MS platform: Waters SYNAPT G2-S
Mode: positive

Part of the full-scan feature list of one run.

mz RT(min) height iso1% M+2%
1058.228 2.06 8.5e2 - -
948.227 2.06 7.9e2 - -
875.208 2.06 7.3e2 - -
1023.241 2.06 5.5e2 - -
950.224 2.06 5.3e2 - -
874.213 2.06 5.3e2 - -
947.232 2.06 4.7e2 - -
710.162 2.08 6.3e2 - -
382.671 2.08 4.5e2 - -
515.204 2.09 5.0e2 - -
911.198 2.09 4.7e2 - -
340.999 2.09 5.3e2 - -
302.087 2.10 4.8e2 - -
543.534 2.13 4.7e2 - -
337.119 2.13 5.1e2 - -
984.208 2.15 9.1e2 - -
429.062 2.15 7.2e2 - -
516.214 2.15 4.9e2 - -
542.531 2.16 7.2e2 - -
762.163 2.16 6.3e2 - -
836.191 2.17 8.1e2 - -
835.199 2.18 8.6e2 - -
215.243 2.18 5.4e2 - -
503.076 2.21 5.5e2 - -
528.481 2.21 5.3e2 - -
910.199 2.22 9.1e2 - -
763.171 2.22 5.3e2 - -
356.049 2.22 5.1e2 - -
324.716 2.22 5.1e2 - -
231.052 2.22 4.9e2 - -
522.565 2.22 4.8e2 - -
711.167 2.22 4.7e2 - -
80.943 2.22 8.5e2 - -
551.597 2.22 8.0e2 - -
415.012 2.22 4.8e2 - -
530.496 2.24 8.0e2 - -
614.143 2.24 6.7e2 - -
910.212 2.24 5.1e2 53 -
430.414 2.24 4.7e2 - -
324.138 2.24 4.6e2 - -
